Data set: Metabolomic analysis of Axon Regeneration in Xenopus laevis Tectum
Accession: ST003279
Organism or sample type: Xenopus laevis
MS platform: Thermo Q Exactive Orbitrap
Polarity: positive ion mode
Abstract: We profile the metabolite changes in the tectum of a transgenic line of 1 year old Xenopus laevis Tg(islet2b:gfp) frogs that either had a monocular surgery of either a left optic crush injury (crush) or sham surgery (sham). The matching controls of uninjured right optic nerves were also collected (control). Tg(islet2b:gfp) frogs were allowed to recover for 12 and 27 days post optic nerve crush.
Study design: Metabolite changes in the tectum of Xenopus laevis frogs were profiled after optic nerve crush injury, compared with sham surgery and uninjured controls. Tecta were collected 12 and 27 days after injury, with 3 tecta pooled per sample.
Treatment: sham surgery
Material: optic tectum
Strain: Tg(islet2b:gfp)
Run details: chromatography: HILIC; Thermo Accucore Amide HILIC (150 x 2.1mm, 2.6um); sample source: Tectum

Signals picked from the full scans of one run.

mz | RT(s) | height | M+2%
83.074 | 22 | 3.3e4 | -
284.322 | 23 | 2.3e5 | -
313.197 | 23 | 1.9e5 | -
326.377 | 23 | 1.9e5 | -
83.056 | 23 | 1.9e5 | -
305.156 | 23 | 1.6e5 | -
296.294 | 23 | 1.3e5 | -
108.057 | 23 | 7.3e4 | -
369.427 | 23 | 5.4e4 | -
168.113 | 23 | 5.3e4 | -
368.288 | 23 | 5.3e4 | -
140.126 | 23 | 5.0e4 | -
298.185 | 23 | 5.0e4 | -
277.113 | 23 | 4.9e4 | -
376.356 | 23 | 4.2e4 | -
352.252 | 23 | 4.1e4 | -
174.185 | 23 | 4.0e4 | -
155.154 | 23 | 3.9e4 | -
172.133 | 23 | 3.7e4 | -
300.308 | 23 | 3.5e4 | -
203.995 | 23 | 3.4e4 | -
259.282 | 23 | 3.2e4 | -
85.076 | 23 | 3.2e4 | -
830.499 | 23 | 3.1e4 | -
834.597 | 23 | 3.1e4 | -
369.382 | 23 | 2.9e4 | -
115.050 | 24 | 3.1e4 | -
98.037 | 24 | 1.9e4 | -
354.284 | 25 | 2.9e4 | -
276.260 | 25 | 2.8e4 | -
76.076 | 25 | 2.8e4 | -
272.277 | 25 | 2.5e4 | -
96.028 | 25 | 2.4e4 | -
747.606 | 26 | 2.3e4 | -
254.159 | 29 | 3.5e4 | -
342.211 | 29 | 2.8e4 | -
157.133 | 29 | 2.2e4 | -
123.077 | 30 | 2.5e4 | -
83.044 | 30 | 2.1e4 | -
83.068 | 31 | 9.5e4 | -
296.206 | 31 | 2.5e4 | -
789.355 | 32 | 3.0e4 | -
284.323 | 33 | 1.4e5 | -
388.392 | 33 | 3.4e4 | -
336.283 | 33 | 2.7e4 | -
123.092 | 33 | 2.6e4 | -
409.182 | 35 | 3.2e4 | -
135.079 | 35 | 2.8e4 | -
234.133 | 35 | 2.5e4 | -
192.122 | 36 | 3.4e4 | -
429.339 | 36 | 2.8e4 | -
87.710 | 36 | 2.3e4 | -
81.047 | 37 | 4.8e4 | -
74.098 | 37 | 3.8e4 | -
276.260 | 37 | 3.4e4 | -
169.169 | 37 | 3.3e4 | -
102.128 | 38 | 4.2e5 | -
313.197 | 38 | 9.3e4 | -
91.054 | 38 | 5.8e4 | -
780.550 | 38 | 3.6e4 | -
796.538 | 38 | 3.5e4 | -
340.393 | 38 | 3.1e4 | -
493.312 | 38 | 3.0e4 | -
774.540 | 38 | 3.0e4 | -
164.091 | 38 | 2.7e4 | -
79.990 | 39 | 3.1e5 | -
104.109 | 39 | 4.4e4 | -
203.175 | 39 | 3.5e4 | -
349.328 | 39 | 3.3e4 | -
123.100 | 39 | 2.7e4 | -
444.307 | 41 | 2.8e5 | -
447.356 | 41 | 2.5e5 | -
469.341 | 41 | 2.5e5 | -
737.544 | 41 | 1.0e5 | -
199.001 | 41 | 9.5e4 | -
472.338 | 41 | 8.3e4 | -
419.325 | 41 | 7.4e4 | -
159.099 | 41 | 4.0e4 | -
215.983 | 41 | 2.7e4 | -
163.122 | 41 | 2.7e4 | -
450.203 | 42 | 7.4e4 | -
566.549 | 44 | 3.1e5 | -
538.517 | 44 | 2.1e5 | -
196.003 | 44 | 1.2e5 | -
607.947 | 44 | 1.1e5 | -
611.941 | 44 | 7.9e4 | -
200.996 | 44 | 3.5e4 | -
319.282 | 45 | 3.3e4 | -
736.540 | 46 | 2.0e5 | -
370.354 | 46 | 5.2e4 | -
521.334 | 46 | 3.1e4 | -
282.315 | 47 | 2.9e5 | -
79.990 | 47 | 2.9e5 | -
946.774 | 47 | 1.3e5 | -
296.294 | 47 | 9.7e4 | -
475.388 | 47 | 9.3e4 | -
342.336 | 47 | 8.3e4 | -
119.118 | 47 | 7.8e4 | -
941.536 | 47 | 7.7e4 | -
283.174 | 47 | 7.7e4 | -
497.372 | 47 | 7.2e4 | -
365.156 | 47 | 6.1e4 | -
78.722 | 47 | 5.4e4 | -
321.130 | 47 | 5.2e4 | -
979.759 | 47 | 4.8e4 | -
272.257 | 47 | 4.7e4 | -
272.294 | 47 | 4.6e4 | -
234.204 | 47 | 4.1e4 | -
298.346 | 47 | 4.0e4 | -
312.289 | 48 | 1.2e5 | -
106.046 | 48 | 7.3e4 | -
526.357 | 49 | 3.8e5 | -
548.299 | 49 | 3.4e5 | -
540.372 | 49 | 3.4e5 | -
452.320 | 49 | 3.1e5 | -
682.485 | 49 | 2.2e5 | -
164.040 | 49 | 2.1e5 | -
449.347 | 49 | 1.8e5 | -
284.322 | 49 | 1.7e5 | -
576.330 | 49 | 1.4e5 | -
295.087 | 49 | 1.2e5 | -
263.088 | 49 | 1.2e5 | -
992.736 | 49 | 8.2e4 | -
448.360 | 49 | 7.8e4 | -
588.445 | 49 | 7.0e4 | -
698.497 | 49 | 6.8e4 | -
186.185 | 49 | 6.4e4 | -
209.121 | 49 | 6.3e4 | -
518.367 | 49 | 6.3e4 | -
327.299 | 49 | 5.9e4 | -
449.372 | 49 | 5.6e4 | -
314.324 | 49 | 5.0e4 | -
493.341 | 49 | 4.6e4 | -
467.325 | 50 | 8.5e4 | -
702.211 | 50 | 7.1e4 | -
670.465 | 50 | 6.5e4 | -
978.756 | 50 | 4.9e4 | -
647.457 | 51 | 1.3e5 | -
304.247 | 52 | 4.0e4 | -
361.230 | 52 | 3.9e4 | -
850.247 | 53 | 4.3e4 | -
164.040 | 54 | 2.4e5 | -
265.078 | 54 | 9.9e4 | -
394.282 | 54 | 5.2e4 | -
369.198 | 54 | 4.7e4 | -
746.603 | 54 | 3.8e4 | -
566.549 | 55 | 3.6e5 | -
868.526 | 55 | 2.9e5 | -
349.273 | 55 | 6.9e4 | -
319.183 | 55 | 4.2e4 | -
211.173 | 56 | 4.5e4 | -
538.518 | 57 | 2.9e5 | -
620.595 | 57 | 6.2e4 | -
104.071 | 57 | 5.6e4 | -
346.273 | 57 | 5.0e4 | -
846.439 | 60 | 1.0e5 | -
337.313 | 60 | 4.4e4 | -
809.481 | 61 | 1.1e5 | -
313.082 | 61 | 1.1e5 | -
95.062 | 61 | 6.7e4 | -
228.195 | 61 | 6.7e4 | -
164.040 | 62 | 2.9e5 | -
619.282 | 62 | 1.1e5 | -
803.641 | 62 | 1.1e5 | -
648.627 | 62 | 9.5e4 | -
205.073 | 62 | 7.6e4 | -
570.456 | 63 | 4.3e5 | -
429.371 | 63 | 2.3e5 | -
300.124 | 63 | 2.3e5 | -
664.461 | 63 | 2.1e5 | -
586.451 | 63 | 1.9e5 | -
572.435 | 63 | 1.5e5 | -
663.451 | 63 | 1.5e5 | -
708.487 | 63 | 1.5e5 | -
328.110 | 63 | 1.4e5 | -
473.263 | 63 | 1.4e5 | -
594.398 | 63 | 1.2e5 | -
297.105 | 63 | 1.1e5 | -
366.247 | 63 | 9.0e4 | -
395.291 | 63 | 8.7e4 | -
377.261 | 63 | 7.9e4 | -
540.445 | 63 | 7.6e4 | -
306.170 | 63 | 7.6e4 | -
267.148 | 63 | 7.1e4 | -
634.450 | 63 | 6.3e4 | -
660.487 | 63 | 6.2e4 | -
476.357 | 63 | 5.5e4 | -
79.990 | 64 | 3.4e5 | -
556.440 | 64 | 3.0e5 | -
542.424 | 64 | 2.8e5 | -
614.482 | 64 | 2.7e5 | -
453.166 | 64 | 2.1e5 | -
206.076 | 64 | 1.9e5 | -
408.367 | 64 | 1.6e5 | -
367.103 | 64 | 1.6e5 | -
205.084 | 64 | 1.5e5 | -
658.508 | 64 | 1.4e5 | -
644.492 | 64 | 1.4e5 | -
398.240 | 64 | 1.3e5 | -
269.110 | 64 | 9.6e4 | -
752.513 | 64 | 8.9e4 | -
339.151 | 64 | 8.6e4 | -
466.409 | 64 | 7.8e4 | -
674.503 | 64 | 7.5e4 | -
786.474 | 64 | 7.2e4 | -
296.294 | 64 | 7.2e4 | -
298.185 | 64 | 7.2e4 | -
156.113 | 64 | 7.1e4 | -
376.304 | 64 | 7.0e4 | -
760.627 | 64 | 6.7e4 | -
580.330 | 64 | 6.3e4 | -
678.476 | 64 | 6.3e4 | -
941.536 | 64 | 6.3e4 | -
243.094 | 64 | 6.2e4 | -
332.270 | 64 | 5.4e4 | -
150.127 | 64 | 4.4e4 | -
298.128 | 66 | 2.8e5 | -
800.622 | 66 | 2.7e5 | -
528.409 | 66 | 2.6e5 | -
327.072 | 66 | 2.5e5 | -
295.100 | 66 | 2.3e5 | -
802.639 | 66 | 2.0e5 | -
209.074 | 66 | 1.8e5 | -
437.192 | 66 | 1.7e5 | -
713.420 | 66 | 1.6e5 | -
353.144 | 66 | 1.4e5 | -
281.110 | 66 | 1.3e5 | -
308.278 | 66 | 1.2e5 | -
283.125 | 66 | 1.2e5 | -
496.419 | 66 | 1.1e5 | -
446.398 | 66 | 9.7e4 | -
211.109 | 66 | 9.6e4 | -
603.321 | 66 | 9.2e4 | -
612.300 | 66 | 8.9e4 | -
367.283 | 66 | 7.3e4 | -
744.559 | 66 | 7.2e4 | -
702.534 | 66 | 7.1e4 | -
341.088 | 66 | 6.8e4 | -
235.089 | 66 | 6.5e4 | -
628.193 | 66 | 5.0e4 | -
221.074 | 67 | 4.2e5 | -
305.167 | 67 | 4.1e5 | -
245.110 | 67 | 3.7e5 | -
350.325 | 67 | 3.7e5 | 19
484.383 | 67 | 3.6e5 | -
376.258 | 67 | 2.7e5 | -
207.112 | 67 | 2.7e5 | -
206.078 | 67 | 2.6e5 | -
263.120 | 67 | 2.6e5 | -
165.048 | 67 | 2.4e5 | -
483.407 | 67 | 2.4e5 | -
252.143 | 67 | 2.3e5 | -
698.533 | 67 | 2.2e5 | -
284.322 | 67 | 2.2e5 | -
322.294 | 67 | 2.1e5 | -
336.310 | 67 | 2.1e5 | -
600.466 | 67 | 2.1e5 | -
795.520 | 67 | 2.0e5 | -
411.161 | 67 | 1.8e5 | -
277.082 | 67 | 1.7e5 | -
527.433 | 67 | 1.7e5 | -
499.402 | 67 | 1.6e5 | -
630.477 | 67 | 1.5e5 | -
452.393 | 67 | 1.5e5 | -
352.232 | 67 | 1.4e5 | -
502.372 | 67 | 1.4e5 | -
445.334 | 67 | 1.3e5 | -
480.289 | 67 | 1.3e5 | -
659.581 | 67 | 1.3e5 | -
249.105 | 67 | 1.2e5 | -
616.461 | 67 | 1.2e5 | -
250.118 | 67 | 1.2e5 | -
220.117 | 67 | 1.1e5 | -
416.276 | 67 | 1.1e5 | -
546.398 | 67 | 1.1e5 | -
210.087 | 67 | 1.1e5 | -
508.327 | 67 | 1.0e5 | -
335.131 | 67 | 9.8e4 | -
688.519 | 67 | 9.7e4 | -
422.382 | 67 | 9.4e4 | -
312.361 | 67 | 9.0e4 | -
458.346 | 67 | 8.8e4 | -
699.425 | 67 | 8.7e4 | -
119.085 | 67 | 8.5e4 | -
590.424 | 67 | 8.4e4 | -
221.110 | 67 | 8.4e4 | -
168.113 | 67 | 7.8e4 | -
189.048 | 67 | 7.7e4 | -
433.282 | 67 | 7.0e4 | -
198.112 | 67 | 6.9e4 | -
370.354 | 67 | 6.6e4 | -
435.269 | 67 | 6.1e4 | -
291.151 | 67 | 5.9e4 | -
314.324 | 67 | 5.6e4 | -
347.313 | 67 | 5.3e4 | -
776.230 | 67 | 5.2e4 | -
239.123 | 68 | 1.3e5 | -
99.055 | 68 | 1.0e5 | -
205.075 | 69 | 2.3e5 | -
568.455 | 69 | 2.2e5 | -
197.094 | 69 | 1.9e5 | -
134.073 | 69 | 1.3e5 | -
149.074 | 69 | 1.2e5 | -
199.094 | 69 | 1.1e5 | -
202.122 | 69 | 9.0e4 | -
122.071 | 69 | 7.5e4 | -
401.308 | 69 | 6.0e4 | -
540.424 | 70 | 4.1e5 | -
207.158 | 70 | 3.4e5 | -
402.169 | 70 | 6.9e4 | -
117.102 | 71 | 5.5e4 | -
181.042 | 72 | 4.2e5 | -
293.287 | 72 | 6.6e4 | -
116.016 | 72 | 5.4e4 | -
196.003 | 73 | 1.1e5 | -
100.076 | 73 | 9.4e4 | -
607.946 | 73 | 8.1e4 | -
199.001 | 73 | 7.5e4 | -
234.133 | 73 | 6.0e4 | -
84.081 | 75 | 2.2e5 | -
294.227 | 75 | 6.1e4 | -
83.068 | 76 | 1.2e5 | -
149.071 | 76 | 9.0e4 | -
311.095 | 76 | 6.0e4 | -
338.216 | 76 | 5.7e4 | -
324.194 | 77 | 5.3e4 | -
220.090 | 78 | 2.3e5 | -
243.155 | 78 | 1.7e5 | -
152.081 | 78 | 1.6e5 | -
130.086 | 78 | 1.4e5 | -
270.190 | 78 | 1.1e5 | -
205.084 | 78 | 1.1e5 | -
189.102 | 78 | 1.0e5 | -
276.184 | 78 | 8.0e4 | -
182.081 | 78 | 6.8e4 | -
204.058 | 78 | 6.1e4 | -
729.604 | 78 | 5.9e4 | -
147.091 | 78 | 5.9e4 | -
754.616 | 78 | 4.8e4 | -
135.082 | 78 | 3.9e4 | -
230.059 | 79 | 1.2e5 | -
226.128 | 79 | 6.5e4 | -
282.315 | 80 | 3.5e5 | -
321.130 | 80 | 3.2e5 | -
365.156 | 80 | 2.1e5 | -
349.182 | 80 | 2.0e5 | -
284.322 | 80 | 1.9e5 | -
320.294 | 80 | 1.4e5 | -
384.221 | 80 | 1.3e5 | -
263.088 | 80 | 1.2e5 | -
296.294 | 80 | 1.0e5 | -
340.195 | 80 | 9.0e4 | -
164.081 | 80 | 7.6e4 | -
786.474 | 80 | 7.5e4 | -
233.078 | 80 | 7.3e4 | -
374.340 | 80 | 7.3e4 | -
240.143 | 80 | 7.2e4 | -
157.170 | 80 | 7.0e4 | -
312.133 | 80 | 6.4e4 | -
347.313 | 80 | 6.3e4 | -
484.434 | 80 | 6.0e4 | -
186.185 | 80 | 5.2e4 | -
426.268 | 80 | 5.1e4 | -
203.063 | 80 | 4.4e4 | -
83.056 | 81 | 2.5e5 | -
196.125 | 81 | 2.3e5 | -
420.330 | 81 | 1.8e5 | -
316.237 | 81 | 1.2e5 | -
299.268 | 81 | 7.9e4 | -
327.299 | 81 | 7.3e4 | -
321.292 | 81 | 5.1e4 | -
782.648 | 82 | 3.3e5 | -
810.679 | 82 | 2.4e5 | -
372.258 | 82 | 1.6e5 | -
284.338 | 82 | 1.6e5 | -
165.078 | 82 | 1.5e5 | -
472.274 | 82 | 1.1e5 | -
428.248 | 82 | 1.1e5 | -
89.060 | 82 | 7.4e4 | -
296.169 | 82 | 6.6e4 | -
227.175 | 82 | 6.3e4 | -
474.268 | 82 | 5.5e4 | -
157.097 | 82 | 5.2e4 | -
85.040 | 82 | 4.8e4 | -
728.601 | 83 | 8.8e4 | -
160.096 | 83 | 7.7e4 | -
416.284 | 83 | 7.3e4 | -
761.585 | 83 | 6.8e4 | -
393.208 | 83 | 5.3e4 | -
127.086 | 85 | 5.2e4 | -
124.112 | 88 | 4.7e4 | -
198.112 | 88 | 3.7e4 | -
151.096 | 90 | 1.7e5 | -
140.107 | 90 | 4.9e4 | -
231.158 | 90 | 4.7e4 | -
162.076 | 90 | 4.5e4 | -
259.282 | 90 | 3.9e4 | -
165.112 | 90 | 3.2e4 | -
199.001 | 91 | 7.4e4 | -
211.173 | 91 | 5.5e4 | -
